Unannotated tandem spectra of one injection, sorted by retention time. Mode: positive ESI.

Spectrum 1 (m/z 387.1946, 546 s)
Ion m/z	intensity
184.889	69
190.016	67
270.163	67
272.219	63
320.866	121
371.225	72
385.177	108
385.257	249
385.287	123
387.198	999

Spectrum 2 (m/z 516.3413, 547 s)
Ion m/z	intensity
82.944	441
87.979	441
97.077	558
140.068	558
235.956	735
337.082	514
337.110	999
380.892	500
403.196	632
411.079	529

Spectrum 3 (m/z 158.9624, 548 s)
Ion m/z	intensity
87.091	53
90.978	999
121.965	83

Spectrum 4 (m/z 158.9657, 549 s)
Ion m/z	intensity
90.977	999
92.983	80
119.064	109
135.982	65

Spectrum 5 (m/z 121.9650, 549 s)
Ion m/z	intensity
82.064	26
86.864	24
121.966	999

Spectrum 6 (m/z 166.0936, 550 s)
Ion m/z	intensity
124.087	999
125.080	199
148.084	42
149.081	46

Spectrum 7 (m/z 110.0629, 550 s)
Ion m/z	intensity
80.049	298
82.066	438
88.004	386
97.009	666
106.016	999

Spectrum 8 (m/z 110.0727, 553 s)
Ion m/z	intensity
97.009	86
110.071	999

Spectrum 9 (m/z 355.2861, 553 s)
Ion m/z	intensity
110.108	472
123.039	454
133.076	509
205.084	527
218.918	999
236.113	509
278.690	691
315.120	527
353.179	691
353.261	854

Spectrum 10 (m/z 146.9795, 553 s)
Ion m/z	intensity
123.964	999
133.960	102
146.978	207

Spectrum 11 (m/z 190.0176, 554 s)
Ion m/z	intensity
87.975	469
123.975	632
129.037	815
130.024	999
133.077	632
148.098	958
149.083	652
150.070	510
150.108	612
166.058	489

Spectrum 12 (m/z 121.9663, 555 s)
Ion m/z	intensity
80.049	36
95.061	18
103.960	31
109.947	53
121.966	999

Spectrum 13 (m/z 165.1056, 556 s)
Ion m/z	intensity
83.060	65
106.036	47
124.087	999
125.068	76
125.080	72
125.106	44
147.092	104
148.087	145
149.077	65

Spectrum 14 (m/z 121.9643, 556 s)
Ion m/z	intensity
95.060	24
121.965	999

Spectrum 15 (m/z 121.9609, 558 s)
Ion m/z	intensity
80.939	999
81.072	517
83.060	963
100.948	339

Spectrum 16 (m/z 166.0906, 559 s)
Ion m/z	intensity
84.046	87
124.055	55
124.086	999
125.082	101
148.089	102

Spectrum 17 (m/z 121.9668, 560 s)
Ion m/z	intensity
98.950	35
121.966	999

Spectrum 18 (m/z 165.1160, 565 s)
Ion m/z	intensity
81.042	36
83.059	55
107.058	75
124.086	854
125.070	215
125.090	61
146.841	36
148.087	180
149.072	44
165.113	999

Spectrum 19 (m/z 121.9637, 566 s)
Ion m/z	intensity
82.064	35
83.060	47
95.054	17
107.060	24
121.966	999

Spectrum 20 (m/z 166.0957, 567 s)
Ion m/z	intensity
124.086	999
125.081	133
149.086	52
166.096	972

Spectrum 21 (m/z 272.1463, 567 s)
Ion m/z	intensity
135.000	548
148.069	238
148.086	303
149.073	322
158.081	219
177.122	219
227.026	277
230.142	999
231.126	322
270.276	374

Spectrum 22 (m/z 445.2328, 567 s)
Ion m/z	intensity
195.957	43
209.042	63
315.091	80
341.203	53
389.168	66
390.179	50
443.229	122
443.296	91
443.332	361
445.234	999

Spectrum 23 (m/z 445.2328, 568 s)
Ion m/z	intensity
179.065	98
183.059	37
233.058	40
333.115	55
343.152	40
443.216	56
443.268	92
443.301	90
443.333	154
445.235	999

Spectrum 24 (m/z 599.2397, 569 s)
Ion m/z	intensity
162.910	402
164.925	500
184.888	560
229.000	426
232.911	999
260.969	439
337.099	560
368.942	463
531.253	451
597.370	560

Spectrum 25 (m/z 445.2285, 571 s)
Ion m/z	intensity
90.024	73
123.043	121
212.122	69
259.031	147
271.165	71
315.099	73
399.233	220
428.292	107
443.207	86
443.333	999

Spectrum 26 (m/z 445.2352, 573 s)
Ion m/z	intensity
90.978	60
195.968	57
226.950	74
303.948	42
315.091	69
331.943	106
343.163	44
443.212	54
443.332	352
445.238	999

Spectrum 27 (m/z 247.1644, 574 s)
Ion m/z	intensity
124.086	999
125.087	72
148.087	101
165.112	75
188.127	59
206.137	66

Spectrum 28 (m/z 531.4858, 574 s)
Ion m/z	intensity
90.977	72
158.963	60
221.958	47
226.952	219
257.987	48
260.965	53
284.187	47
366.145	59
368.954	62
531.483	999

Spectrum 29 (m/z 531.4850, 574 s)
Ion m/z	intensity
141.831	23
148.010	21
171.139	20
191.000	25
226.950	87
271.121	19
337.100	32
369.295	22
527.121	21
531.487	999

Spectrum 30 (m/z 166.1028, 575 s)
Ion m/z	intensity
124.086	999
125.086	127
149.089	43

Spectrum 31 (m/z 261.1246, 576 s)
Ion m/z	intensity
90.977	999
109.068	323
126.025	661
136.088	514
158.966	808
195.011	338
199.102	500
218.147	455
239.005	455
259.164	352

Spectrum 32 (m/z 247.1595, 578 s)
Ion m/z	intensity
124.088	999
125.093	132
126.081	55
135.967	44
148.078	61
162.065	44
164.120	49
165.113	104
206.140	53
247.163	179

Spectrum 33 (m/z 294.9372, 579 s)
Ion m/z	intensity
90.977	980
130.969	109
158.962	716
213.097	90
226.951	999
228.881	96
238.133	156
254.088	103
257.184	106
266.131	106

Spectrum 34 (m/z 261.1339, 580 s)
Ion m/z	intensity
90.962	48
90.979	123
122.023	51
125.030	77
126.027	162
152.961	42
162.027	46
184.081	56
191.998	51
261.131	999

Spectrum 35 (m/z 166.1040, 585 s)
Ion m/z	intensity
84.045	45
124.086	999
125.086	126
148.083	79

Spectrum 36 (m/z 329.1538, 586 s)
Ion m/z	intensity
90.976	218
124.085	77
149.061	240
158.963	102
193.076	73
195.971	75
306.039	73
327.220	106
327.244	73
329.157	999

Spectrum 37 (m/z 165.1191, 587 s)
Ion m/z	intensity
83.060	72
124.063	105
124.087	999
125.081	106
148.086	201

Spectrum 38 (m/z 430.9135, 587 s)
Ion m/z	intensity
90.976	236
158.964	375
226.952	999
286.836	83
311.300	69
362.921	83
428.311	231
429.279	246
429.313	273
429.405	63

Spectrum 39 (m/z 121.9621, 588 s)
Ion m/z	intensity
90.936	27
121.966	999

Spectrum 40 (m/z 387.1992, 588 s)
Ion m/z	intensity
80.947	63
82.945	74
87.977	88
168.035	114
169.031	56
238.121	77
342.200	62
385.254	392
385.291	329
387.196	999

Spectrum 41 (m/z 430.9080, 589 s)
Ion m/z	intensity
90.977	238
103.080	76
158.965	394
226.952	999
227.950	145
365.130	242
428.305	236
429.247	120
429.286	533
429.337	196

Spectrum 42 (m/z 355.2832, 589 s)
Ion m/z	intensity
80.948	54
82.944	61
90.980	63
158.966	95
181.082	84
223.093	70
226.947	62
353.197	61
353.277	103
355.281	999

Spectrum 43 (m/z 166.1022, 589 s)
Ion m/z	intensity
124.088	999
125.082	141
148.088	70

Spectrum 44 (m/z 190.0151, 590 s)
Ion m/z	intensity
87.978	947
104.008	999
109.075	281
130.024	395
136.086	312
147.010	344
149.075	333
162.107	291
163.096	395
173.083	260

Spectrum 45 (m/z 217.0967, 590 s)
Ion m/z	intensity
80.930	194
80.947	999
82.948	339
90.976	563
132.079	151
147.093	139
157.012	145
160.090	151
177.116	176
189.094	194

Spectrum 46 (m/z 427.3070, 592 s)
Ion m/z	intensity
101.076	62
158.963	160
190.019	96
197.080	55
226.946	283
228.954	55
252.047	55
372.121	64
425.210	96
427.303	999

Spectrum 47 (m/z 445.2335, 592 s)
Ion m/z	intensity
243.937	39
259.039	58
263.954	58
313.074	49
315.092	44
399.225	52
419.985	41
443.207	45
443.329	409
445.235	999

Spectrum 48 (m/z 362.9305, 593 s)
Ion m/z	intensity
80.951	82
90.977	742
108.090	56
158.963	357
170.032	69
226.951	999
243.106	56
361.151	194
361.190	58
361.233	77

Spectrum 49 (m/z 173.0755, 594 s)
Ion m/z	intensity
128.094	68
130.062	235
156.085	86
173.077	999

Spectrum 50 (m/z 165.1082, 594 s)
Ion m/z	intensity
83.061	66
84.044	76
107.059	133
123.074	46
124.087	999
125.084	145
137.109	46
147.091	89
148.086	48
165.112	730

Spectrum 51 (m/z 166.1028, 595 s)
Ion m/z	intensity
124.087	999
125.079	119
148.088	125

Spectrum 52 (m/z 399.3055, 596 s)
Ion m/z	intensity
101.069	32
226.955	41
314.874	27
329.149	39
337.099	60
359.156	31
379.283	27
397.291	48
397.322	62
399.305	999

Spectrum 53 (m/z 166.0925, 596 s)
Ion m/z	intensity
83.059	67
120.083	43
124.087	999
125.085	222
125.106	75
148.088	131
149.089	72

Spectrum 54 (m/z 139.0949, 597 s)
Ion m/z	intensity
81.016	110
82.066	103
98.070	126
120.084	74
121.964	55
139.096	999

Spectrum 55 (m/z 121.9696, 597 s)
Ion m/z	intensity
79.053	932
80.938	832
83.062	899
95.059	999
98.952	666
120.080	866

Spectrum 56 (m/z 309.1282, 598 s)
Ion m/z	intensity
106.955	103
125.083	85
173.108	93
187.112	85
196.958	82
251.094	95
307.087	85
307.163	127
307.190	93
309.126	999

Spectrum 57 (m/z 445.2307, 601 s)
Ion m/z	intensity
158.964	47
179.070	42
195.199	43
259.027	49
315.097	66
331.103	42
389.165	57
443.232	121
443.335	529
445.234	999

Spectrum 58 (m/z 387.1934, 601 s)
Ion m/z	intensity
80.949	134
105.004	90
148.013	93
170.033	155
255.120	106
271.099	98
341.196	256
385.256	237
385.291	454
387.195	999

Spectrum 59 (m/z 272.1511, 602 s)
Ion m/z	intensity
124.084	119
135.002	216
148.085	232
150.105	90
190.100	92
215.125	74
230.138	733
231.139	174
232.129	82
272.151	999

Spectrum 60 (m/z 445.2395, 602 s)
Ion m/z	intensity
101.072	41
135.003	40
140.970	56
213.978	44
315.097	93
389.169	66
399.249	42
443.225	44
443.336	380
445.237	999

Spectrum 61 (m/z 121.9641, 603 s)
Ion m/z	intensity
82.062	16
95.060	15
108.055	28
121.966	999

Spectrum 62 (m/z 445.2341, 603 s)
Ion m/z	intensity
87.981	52
179.067	51
226.943	62
254.141	42
259.023	71
399.235	81
399.934	39
443.217	39
443.332	357
445.236	999

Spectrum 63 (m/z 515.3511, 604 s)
Ion m/z	intensity
158.964	693
175.031	775
195.971	856
226.950	693
253.931	999
331.943	937
337.107	754
445.227	693
449.034	673
513.435	816

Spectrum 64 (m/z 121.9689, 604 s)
Ion m/z	intensity
80.940	28
94.064	35
121.966	999

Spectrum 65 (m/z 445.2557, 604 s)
Ion m/z	intensity
158.949	106
226.955	134
241.025	101
259.038	104
315.101	208
331.947	106
389.169	101
399.239	112
443.212	294
443.331	999

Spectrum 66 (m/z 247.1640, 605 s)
Ion m/z	intensity
119.089	48
124.087	999
125.094	49
148.088	140
165.112	112
188.118	75
190.098	87
231.165	70
245.229	43
247.162	107

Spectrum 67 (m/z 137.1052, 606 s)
Ion m/z	intensity
95.058	51
96.071	65
109.076	84
119.063	84
121.090	65
137.108	999

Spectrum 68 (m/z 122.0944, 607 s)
Ion m/z	intensity
82.055	98
83.058	70
90.937	67
122.097	999

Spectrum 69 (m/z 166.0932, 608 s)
Ion m/z	intensity
84.046	60
124.088	999
125.073	67
125.106	47
126.073	44
148.092	96

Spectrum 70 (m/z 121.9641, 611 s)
Ion m/z	intensity
92.963	36
121.966	999

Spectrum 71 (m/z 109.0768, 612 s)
Ion m/z	intensity
108.057	57
108.082	109
109.076	999
109.103	63

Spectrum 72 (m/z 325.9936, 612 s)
Ion m/z	intensity
90.977	999
122.018	84
137.059	94
158.965	540
190.969	100
191.013	197
208.982	92
228.163	87
256.972	89
268.138	87

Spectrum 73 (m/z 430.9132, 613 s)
Ion m/z	intensity
90.978	325
158.963	246
162.995	65
226.950	999
342.105	68
365.136	164
428.310	95
429.218	88
429.281	161
429.311	161

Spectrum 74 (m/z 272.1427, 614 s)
Ion m/z	intensity
80.945	130
113.059	135
135.002	436
148.087	337
149.070	135
162.006	166
189.114	243
230.139	999
231.140	203
270.278	315

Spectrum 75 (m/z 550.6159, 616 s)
Ion m/z	intensity
123.039	529
147.113	999
158.965	558
226.946	720
298.345	602
303.052	558
337.104	661
547.348	602
547.450	514
548.355	529

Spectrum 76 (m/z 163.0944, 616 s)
Ion m/z	intensity
117.979	456
120.081	434
121.076	847
122.069	695
124.061	565
132.065	565
134.072	456
137.110	456
147.082	456
148.087	999

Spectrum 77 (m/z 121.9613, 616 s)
Ion m/z	intensity
81.044	999
83.072	606

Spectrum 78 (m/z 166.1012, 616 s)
Ion m/z	intensity
107.060	32
124.087	718
125.085	107
148.087	53
149.087	91
166.098	999

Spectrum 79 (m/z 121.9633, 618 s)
Ion m/z	intensity
81.069	23
82.065	22
98.859	14
121.966	999

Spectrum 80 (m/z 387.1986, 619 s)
Ion m/z	intensity
90.979	112
151.011	60
170.015	51
255.118	92
302.137	56
341.189	176
352.048	58
385.253	242
385.288	184
387.197	999

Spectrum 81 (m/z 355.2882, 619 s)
Ion m/z	intensity
90.977	999
135.003	666
178.007	530
211.047	515
221.070	560
226.012	530
290.961	439
294.723	500
353.206	393
353.242	757

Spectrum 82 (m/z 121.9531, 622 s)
Ion m/z	intensity
96.078	638
105.044	555
107.060	999

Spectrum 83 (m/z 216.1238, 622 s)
Ion m/z	intensity
80.946	561
135.090	307
148.979	219
149.120	228
159.068	254
161.101	254
162.991	298
176.118	245
188.086	245
216.123	999

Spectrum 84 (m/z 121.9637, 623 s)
Ion m/z	intensity
94.063	28
98.950	61
108.947	18
121.966	999

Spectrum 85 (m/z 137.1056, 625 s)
Ion m/z	intensity
96.066	52
97.038	92
98.094	83
120.084	160
122.093	46
137.108	999

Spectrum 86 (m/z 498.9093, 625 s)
Ion m/z	intensity
87.044	129
90.973	153
158.963	137
170.029	153
226.952	999
362.921	171
365.135	179
496.319	127
497.276	158
497.395	177

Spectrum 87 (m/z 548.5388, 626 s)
Ion m/z	intensity
226.946	377
264.266	311
282.281	466
298.350	385
299.367	407
338.103	355
431.275	296
509.237	303
545.372	392
548.534	999

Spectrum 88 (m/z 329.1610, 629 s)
Ion m/z	intensity
87.979	100
90.975	164
149.057	328
158.965	292
240.973	121
283.152	164
311.233	88
327.191	102
327.247	88
329.157	999

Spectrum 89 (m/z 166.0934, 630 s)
Ion m/z	intensity
84.045	95
124.086	999
125.083	48
148.087	67
149.084	40

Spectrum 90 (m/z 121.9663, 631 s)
Ion m/z	intensity
93.044	14
95.058	19
105.047	18
107.070	18
121.966	999

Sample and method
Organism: Homo sapiens
Instrument: impact
Clinical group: healthy
Material: feces
Extract: ethanol-water (9:1)
Method: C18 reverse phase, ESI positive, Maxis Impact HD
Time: day 24
Data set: Malawi Legume Study
